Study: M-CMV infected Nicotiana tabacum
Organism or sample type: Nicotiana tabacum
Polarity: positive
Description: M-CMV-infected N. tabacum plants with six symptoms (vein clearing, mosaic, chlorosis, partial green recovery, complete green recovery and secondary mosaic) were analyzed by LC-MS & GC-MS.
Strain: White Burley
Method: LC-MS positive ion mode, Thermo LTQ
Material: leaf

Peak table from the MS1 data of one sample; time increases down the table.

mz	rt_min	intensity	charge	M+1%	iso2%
769.7	5.55	8.8e5	1	42	14
764.4	5.55	5.6e5	1	50	14
763.7	5.56	1.0e5	-	-	-
332.2	5.61	1.9e5	1	26	-
893.7	5.62	8.5e5	1	62	19
959.8	5.66	8.2e5	1	53	17
954.4	5.66	3.8e5	1	48	15
444.3	5.66	2.0e5	1	26	6
871.8	5.67	4.0e6	1	56	19
536.2	5.67	1.9e5	1	52	-
306.2	5.72	1.2e5	1	26	-
683.2	5.77	3.2e5	1	53	-
348.2	5.77	8.8e5	1	21	4
353.4	5.77	5.2e5	1	22	6
779.8	5.84	9.4e4	1	50	-
766.5	5.85	1.2e5	1	44	16
771.8	5.86	2.1e5	1	56	21
96.0	5.88	2.7e5	-	-	-
786.7	5.92	9.3e4	1	49	-
808.8	5.96	9.9e4	1	52	19
792.4	5.99	2.0e6	1	48	14
391.2	6.00	3.2e5	1	26	11
797.8	6.02	1.7e6	1	47	13
388.2	6.02	1.3e5	1	31	-
376.2	6.04	1.8e6	1	21	4
739.0	6.04	1.2e6	1	39	10
381.4	6.04	7.1e5	1	22	3
737.9	6.04	2.0e5	-	-	-
714.3	6.04	1.6e5	1	29	13
736.8	6.04	1.1e5	-	-	-
700.5	6.09	3.2e5	1	40	-
806.0	6.11	9.3e6	1	23	7
804.2	6.11	2.8e6	-	-	-
810.5	6.11	8.4e5	-	-	-
412.1	6.11	3.9e5	1	42	-
805.3	6.12	9.8e6	-	-	-
395.3	6.12	6.5e6	1	24	4
811.3	6.12	5.2e6	1	42	12
411.5	6.12	1.2e6	-	-	-
809.9	6.12	6.6e5	-	-	-
417.5	6.12	5.3e5	1	26	5
802.9	6.12	3.2e5	-	-	-
826.4	6.12	1.8e5	1	69	-
801.6	6.12	1.1e5	-	-	-
409.0	6.12	9.4e4	-	-	-
714.4	6.12	8.3e4	1	37	-
612.4	6.13	1.2e5	1	30	19
609.8	6.16	1.4e5	-	-	-
906.2	6.16	8.7e4	-	-	-
700.5	6.16	3.4e5	-	-	-
95.7	6.16	1.3e5	-	-	-
608.5	6.16	9.2e4	-	-	-
610.5	6.19	8.3e5	1	33	-
701.5	6.22	1.6e5	-	-	-
699.8	6.24	1.2e5	-	-	-
800.4	6.25	9.7e4	1	50	18
160.9	6.27	1.3e5	-	-	-
885.7	6.27	1.3e5	1	73	-
768.4	6.28	2.2e5	1	45	18
186.8	6.29	1.2e5	-	-	-
880.2	6.29	1.0e5	1	53	25
93.0	6.32	1.0e5	-	-	-
198.9	6.32	1.0e5	-	-	-
97.8	6.33	9.9e4	-	-	-
96.7	6.36	2.9e6	-	-	-
95.6	6.38	2.3e5	-	-	-
180.1	6.39	9.1e4	-	-	-
195.8	6.41	3.0e5	1	23	-
304.1	6.43	1.1e5	-	-	-
198.0	6.46	1.0e5	-	-	-
195.2	6.49	8.4e4	-	-	-
95.9	6.51	3.7e5	-	-	-
95.6	6.63	9.9e4	-	-	-
115.9	6.67	1.3e5	-	-	-
95.8	6.69	2.1e5	-	-	-
120.9	6.81	8.4e4	-	-	-
133.0	6.81	9.6e4	-	-	-
89.0	6.87	2.1e5	-	-	-
91.0	6.87	9.5e4	-	-	-
103.0	6.88	1.1e5	-	-	-
